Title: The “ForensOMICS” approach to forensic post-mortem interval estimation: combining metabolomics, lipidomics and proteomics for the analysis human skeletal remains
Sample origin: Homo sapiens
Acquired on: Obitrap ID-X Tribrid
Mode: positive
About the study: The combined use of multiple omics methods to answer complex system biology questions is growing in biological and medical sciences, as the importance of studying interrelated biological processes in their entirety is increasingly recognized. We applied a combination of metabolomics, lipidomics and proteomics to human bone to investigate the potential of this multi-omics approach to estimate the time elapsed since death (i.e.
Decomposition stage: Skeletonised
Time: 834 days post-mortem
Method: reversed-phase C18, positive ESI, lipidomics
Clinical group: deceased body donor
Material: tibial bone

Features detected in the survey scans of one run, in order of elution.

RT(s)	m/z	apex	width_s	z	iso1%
466	583.745	2.3e5	10	-	-
468	590.514	5.7e5	6	1	43
468	600.556	3.7e5	4	-	-
468	651.484	2.9e5	7	-	-
468	909.622	2.3e5	3	-	-
468	800.616	7.0e5	6	1	69
468	650.656	5.5e5	7	1	48
468	829.680	2.6e5	7	1	46
469	637.115	3.1e5	11	-	-
469	712.608	3.0e5	5	-	-
469	771.051	5.7e5	25	-	-
469	591.582	5.6e5	4	1	43
469	606.601	4.7e5	10	-	-
469	664.623	4.3e5	4	1	39
469	568.401	4.3e5	5	-	-
469	677.671	3.0e5	4	-	-
469	476.307	3.0e5	16	-	-
469	524.416	2.9e5	6	-	-
469	839.600	2.5e5	5	-	-
469	946.655	2.5e5	12	-	-
470	636.640	2.6e5	5	-	-
470	598.086	2.5e5	9	3	74
470	586.517	9.5e5	5	1	43
470	383.332	2.9e5	3	-	-
470	609.593	2.5e5	3	-	-
471	518.457	3.7e5	4	-	-
471	726.639	2.8e5	4	-	-
471	606.509	2.6e5	4	-	-
472	738.624	2.2e5	4	-	-
473	745.622	9.2e5	6	1	42
473	367.337	3.3e5	5	-	-
473	779.585	3.3e5	10	-	-
473	589.504	3.2e5	3	-	-
473	605.598	9.2e5	11	-	-
473	721.506	5.4e5	9	-	-
473	614.513	4.7e5	6	1	43
473	651.455	3.5e5	6	-	-
473	612.761	2.8e5	42	-	-
474	572.933	2.9e5	8	-	-
475	731.491	1.1e6	9	1	43
475	750.521	8.3e5	7	-	-
475	815.393	4.1e5	6	-	-
475	648.429	3.4e5	4	-	-
475	395.357	2.8e5	37	-	-
475	470.853	2.4e5	8	-	-
475	747.405	6.5e5	5	1	70
475	668.301	5.5e5	3	-	-
475	675.500	5.0e5	3	-	-
475	658.659	4.9e5	3	-	-
475	720.589	4.5e5	5	-	-
475	616.960	4.4e5	14	-	-
475	638.973	4.4e5	21	-	-
475	753.422	4.2e5	6	-	-
475	709.442	4.1e5	9	-	-
475	443.335	4.0e5	7	-	-
475	713.863	3.1e5	3	-	-
475	659.651	2.7e5	3	-	-
476	607.391	6.3e5	6	-	-
476	608.395	5.6e5	3	-	-
476	492.364	4.4e5	10	-	-
476	583.076	3.9e5	34	-	-
476	797.652	3.8e5	6	-	-
476	762.557	2.8e5	7	-	-
476	666.597	5.4e5	6	-	-
476	554.059	4.1e5	8	-	-
476	713.010	3.4e5	28	-	-
476	848.504	3.4e5	8	-	-
476	751.521	2.8e5	8	-	-
476	703.219	2.8e5	3	-	-
476	564.499	2.6e5	6	-	-
477	515.413	5.4e5	4	-	-
477	532.439	4.0e5	7	-	-
477	757.036	3.6e5	6	-	-
477	774.541	6.0e5	10	1	43
477	712.522	3.1e5	6	-	-
478	701.410	6.2e5	9	1	66
479	560.471	4.2e5	5	-	-
479	598.086	3.5e5	3	-	-
480	700.557	2.8e5	15	-	-
480	692.612	2.3e5	5	-	-
480	519.377	4.9e5	3	-	-
480	531.387	3.1e5	10	-	-
480	594.947	3.1e5	15	-	-
480	673.529	3.1e5	14	-	-
480	469.863	2.8e5	3	-	-
480	680.806	2.8e5	6	-	-
480	931.636	2.4e5	9	-	-
481	778.548	6.3e5	23	-	-
481	946.153	4.7e5	2	-	-
481	761.536	4.3e5	6	-	-
481	672.650	4.0e5	4	1	39
481	620.438	3.8e5	18	-	-
481	487.361	3.1e5	10	-	-
481	608.099	2.5e5	8	-	-
481	598.489	2.3e5	3	-	-
481	632.613	7.0e5	4	1	61
481	557.493	4.7e5	3	1	28
481	723.578	4.2e5	4	1	57
481	497.530	3.6e5	4	1	39
481	655.529	3.1e5	4	-	-
481	656.532	2.8e5	6	-	-
482	663.554	5.1e5	5	1	34
482	767.614	4.5e5	5	-	-
482	811.677	3.0e5	3	-	-
483	537.536	6.2e5	6	1	35
483	583.410	5.5e5	6	-	-
483	609.593	4.3e5	5	1	51
483	812.616	3.5e5	6	-	-
483	506.436	2.6e5	4	-	-
484	562.517	5.3e5	7	1	49
484	582.593	4.7e5	6	1	51
485	549.452	6.1e5	5	1	36
486	607.430	6.4e5	8	-	-
486	627.103	3.9e5	4	-	-
486	629.468	3.8e5	20	1	44
486	378.359	1.1e6	39	-	-
486	466.411	8.9e5	10	1	29
486	364.343	5.6e5	41	1	21
486	533.454	5.1e5	3	-	-
486	553.725	5.0e5	2	-	-
486	640.533	4.6e5	4	1	37
486	865.596	4.3e5	7	-	-
486	673.495	4.1e5	5	-	-
486	510.401	4.1e5	18	-	-
486	666.132	3.6e5	8	-	-
486	887.609	3.5e5	3	2	106
486	436.399	3.4e5	17	-	-
486	493.462	3.1e5	4	-	-
486	488.359	3.0e5	55	-	-
486	877.665	2.7e5	10	-	-
486	509.699	2.7e5	7	-	-
486	1097.796	2.7e5	18	-	-
486	612.504	2.7e5	8	-	-
486	678.583	2.7e5	9	1	49
486	910.124	2.5e5	15	-	-
486	631.613	2.3e5	8	-	-
486	492.866	2.3e5	11	-	-
486	643.687	2.3e5	4	-	-
487	658.599	3.8e5	5	1	53
487	747.655	3.5e5	6	1	64
487	572.935	2.4e5	7	-	-
487	554.514	2.3e5	5	-	-
488	559.470	4.7e5	4	1	49
489	836.589	6.0e5	29	-	-
489	866.599	2.4e5	23	-	-
490	563.738	4.8e5	19	-	-
490	534.388	3.6e5	11	-	-
490	738.624	3.4e5	11	1	57
490	713.671	3.5e5	6	1	66
490	407.337	3.2e5	6	-	-
491	574.517	8.1e5	6	1	36
491	1146.326	4.3e5	3	1	93
491	423.388	3.2e5	22	-	-
491	779.049	2.7e5	3	-	-
491	932.137	2.4e5	11	-	-
491	1175.357	2.4e5	3	-	-
491	641.778	2.3e5	17	-	-
491	948.781	2.2e5	7	-	-
492	735.661	2.5e5	5	-	-
493	793.065	5.0e5	15	-	-
493	762.601	3.3e5	6	-	-
493	842.671	3.1e5	8	-	-
493	945.651	3.0e5	11	-	-
493	510.366	2.5e5	13	-	-
493	765.643	2.4e5	7	-	-
493	651.484	2.3e5	8	-	-
493	562.517	3.2e5	5	-	-
495	759.574	4.1e5	6	-	-
496	782.651	7.7e5	5	1	50
496	563.504	6.6e5	7	1	42
496	760.579	5.4e5	6	1	43
496	632.613	4.3e5	6	1	65
496	754.619	3.8e5	5	1	54
496	764.640	3.7e5	10	-	-
496	729.592	2.4e5	77	-	-
496	580.530	2.8e5	9	-	-
497	781.620	4.8e5	5	-	-
497	1140.819	4.7e5	9	-	-
497	1184.845	4.4e5	14	-	-
497	864.625	3.4e5	10	-	-
497	950.725	2.4e5	5	-	-
497	1126.830	2.4e5	8	-	-
497	849.600	2.4e5	3	-	-
497	958.806	2.2e5	11	-	-
499	566.551	6.6e5	6	1	52
499	524.709	3.5e5	17	-	-
499	835.620	2.9e5	12	-	-
499	856.650	2.8e5	5	-	-
500	833.648	6.2e5	6	1	37
500	492.364	3.1e5	6	-	-
501	598.629	4.6e5	5	1	55
502	814.632	5.4e5	6	1	67
502	690.531	5.0e5	6	1	51
502	1096.793	4.4e5	26	-	-
502	807.635	2.9e5	6	1	55
502	712.234	2.5e5	4	1	58
502	726.639	3.6e5	9	1	61
502	367.337	2.5e5	10	-	-
503	602.515	5.5e5	6	1	50
504	369.353	7.2e5	6	-	-
504	574.483	2.5e5	4	1	40
506	923.638	3.8e5	3	-	-
506	804.567	2.5e5	26	-	-
506	903.130	2.2e5	6	-	-
507	744.708	4.2e5	6	-	-
507	721.632	3.9e5	5	-	-
507	815.078	3.2e5	11	-	-
507	554.551	2.9e5	5	-	-
507	693.614	2.9e5	5	1	68
507	589.515	2.3e5	13	-	-
508	716.677	3.3e5	5	1	72
509	758.687	7.8e5	5	1	43
509	510.437	7.4e5	10	1	34
509	578.414	5.0e5	12	-	-
509	614.448	4.8e5	16	-	-
509	524.416	3.3e5	3	-	-
509	730.655	3.2e5	6	-	-
509	569.069	3.2e5	6	-	-
509	524.452	2.8e5	27	-	-
509	598.489	2.6e5	15	-	-
509	678.583	2.4e5	9	-	-
510	624.456	8.0e5	46	-	-
510	602.443	7.7e5	36	-	-
510	464.374	7.1e5	17	-	-
510	513.889	6.4e5	23	-	-
510	593.089	5.3e5	9	-	-
510	491.876	4.7e5	9	-	-
510	436.364	4.4e5	25	-	-
510	859.104	3.2e5	11	-	-
510	629.503	3.2e5	24	-	-
510	651.791	3.0e5	15	-	-
510	801.062	2.7e5	6	-	-
510	946.655	2.6e5	9	-	-
510	497.389	2.5e5	20	-	-
510	391.343	2.5e5	17	-	-
510	409.373	2.5e5	15	-	-
510	586.520	2.4e5	4	-	-
511	666.640	8.6e5	5	1	52
511	554.463	4.4e5	13	-	-
511	636.781	4.3e5	8	3	80
511	607.764	3.3e5	9	-	-
511	480.390	3.2e5	43	-	-
511	909.621	2.3e5	12	-	-
512	721.575	1.1e6	5	1	46
512	408.369	8.9e5	53	-	-
512	901.626	7.8e5	20	-	-
512	652.672	7.0e5	4	1	48
512	651.122	4.7e5	16	-	-
512	717.521	3.6e5	34	-	-
512	593.598	3.6e5	5	-	-
512	754.619	3.1e5	4	-	-
512	782.650	3.1e5	8	-	-
512	934.805	2.9e5	9	-	-
512	864.625	2.9e5	12	-	-
512	568.478	2.9e5	8	-	-
512	392.338	2.8e5	19	-	-
512	370.356	2.8e5	11	-	-
512	783.653	2.6e5	3	-	-
512	392.374	2.4e5	52	-	-
512	742.634	2.9e5	12	1	63
512	780.672	2.7e5	7	1	61
513	696.650	7.8e5	5	1	44
513	761.653	7.5e5	5	-	-
513	610.541	4.6e5	7	1	51
513	808.666	4.1e5	8	-	-
513	836.618	2.7e5	4	1	81
513	539.719	2.6e5	15	-	-
513	756.634	2.2e5	11	-	-
514	676.479	4.8e5	4	1	38
514	1154.075	4.4e5	4	1	83
514	660.592	3.2e5	5	-	-
514	780.634	3.0e5	8	1	57
514	610.589	3.0e5	3	-	-
514	654.651	2.9e5	7	-	-
514	745.585	2.3e5	7	-	-
514	611.609	6.4e5	5	1	47
515	762.657	3.5e5	5	-	-
515	642.515	2.6e5	26	-	-
515	583.745	2.4e5	10	-	-
516	550.548	6.8e5	5	-	-
516	664.587	3.1e5	6	-	-
516	636.556	7.8e5	5	1	42
516	813.683	4.7e5	7	1	35
516	641.512	2.6e5	5	-	-
517	831.694	5.9e5	6	1	58
517	628.588	5.1e5	4	1	56
517	746.657	4.3e5	5	-	-
517	1169.854	4.2e5	8	-	-
517	718.626	3.5e5	6	-	-
517	642.604	2.6e5	5	-	-
517	619.439	2.3e5	4	-	-
517	804.605	2.3e5	88	-	-
517	656.454	2.3e5	9	-	-
517	379.362	2.3e5	22	-	-
519	618.582	3.9e5	11	1	39
519	950.801	2.5e5	16	-	-
519	574.556	3.9e5	6	-	-
521	614.548	2.8e5	7	-	-
521	593.570	5.7e5	6	-	-
521	582.546	4.2e5	6	1	28
521	633.630	3.3e5	4	-	-
521	602.945	2.4e5	6	-	-
523	694.629	6.1e5	5	1	71
523	644.598	4.5e5	9	1	45
523	752.640	3.6e5	7	1	39
523	596.562	2.3e5	4	-	-
523	779.049	2.2e5	15	-	-
523	832.687	8.9e5	5	1	45
523	778.656	3.3e5	13	-	-
525	802.632	1.1e6	6	1	49
525	922.770	2.4e5	19	-	-
526	700.681	8.7e5	5	1	50
526	677.605	6.1e5	4	1	42
526	672.650	3.9e5	4	1	41
526	489.540	3.4e5	5	-	-
526	655.624	3.3e5	5	1	57
526	748.623	3.2e5	10	1	68
526	525.561	8.3e5	4	1	37
526	786.600	2.7e5	5	-	-
527	578.514	7.8e5	5	1	41
527	686.629	2.6e5	3	-	-
527	948.785	2.5e5	8	1	72
527	669.603	9.7e5	5	1	50
527	550.483	6.2e5	5	1	34
527	660.645	5.1e5	5	1	64
527	691.585	3.0e5	7	-	-
527	469.498	2.4e5	5	-	-
529	651.554	9.5e5	5	1	44
529	646.599	5.0e5	5	1	41
529	796.666	2.9e5	6	-	-
529	642.582	3.2e5	4	-	-
529	687.636	2.2e5	6	-	-
530	802.678	4.1e5	5	-	-
530	646.613	3.2e5	3	-	-
531	369.353	9.5e5	6	-	-
531	744.650	5.1e5	7	-	-
531	740.639	4.2e5	7	1	62
531	721.575	3.7e5	6	1	42
531	572.504	3.3e5	5	-	-
531	712.609	2.7e5	8	1	49
531	590.548	2.4e5	5	-	-
533	610.625	6.9e5	6	1	45
533	558.488	3.8e5	5	1	37
533	743.580	3.4e5	8	-	-
533	370.356	2.5e5	6	-	-
534	738.625	9.0e5	6	1	52
534	547.509	8.3e5	5	-	-
534	620.597	2.6e5	5	-	-
534	638.609	2.5e5	3	-	-
534	583.467	2.3e5	6	-	-
534	946.719	1.1e6	6	-	-
534	948.720	9.0e5	16	-	-
534	556.530	5.5e5	5	1	45
534	1125.998	4.9e5	3	1	67
534	700.609	3.7e5	5	1	53
534	1099.982	3.4e5	3	1	53
534	609.560	3.3e5	10	-	-
534	575.413	2.8e5	3	-	-
534	852.728	2.7e5	11	-	-
534	598.577	2.6e5	5	-	-
534	531.387	2.5e5	9	-	-
534	609.483	2.5e5	4	-	-
534	680.807	2.5e5	10	-	-
535	728.641	1.1e6	5	1	46
535	521.493	8.8e5	5	1	40
535	465.378	3.0e5	11	-	-
536	577.745	9.5e5	6	-	-
536	536.404	2.4e5	8	-	-
536	514.377	2.3e5	8	-	-
536	947.722	4.8e5	5	-	-
536	769.595	4.3e5	9	1	58
537	724.624	8.7e5	5	1	51
537	702.501	3.7e5	34	-	-
537	448.338	3.3e5	12	-	-
537	666.132	3.2e5	8	-	-
537	580.567	6.3e5	4	1	40
537	878.641	5.3e5	16	1	24
537	794.681	4.6e5	9	-	-
537	865.595	4.0e5	9	-	-
537	727.643	3.8e5	7	-	-
537	1096.793	3.6e5	12	-	-
537	578.660	3.5e5	6	-	-
537	742.634	3.4e5	8	-	-
537	847.706	3.2e5	6	-	-
537	924.642	3.1e5	7	-	-
537	562.557	3.0e5	3	-	-
537	1053.770	2.9e5	13	-	-
537	1141.822	2.9e5	13	-	-
537	578.748	2.6e5	11	-	-
537	533.457	2.4e5	4	-	-
537	848.700	2.3e5	6	-	-
538	624.593	5.0e5	7	1	47
538	426.321	2.2e5	5	-	-
539	846.702	5.4e5	6	-	-
539	779.049	2.7e5	9	-	-
539	787.254	2.5e5	4	-	-
539	791.659	3.8e5	10	-	-
539	786.253	2.7e5	3	-	-
540	726.639	7.0e5	13	-	-
540	636.593	4.3e5	10	-	-
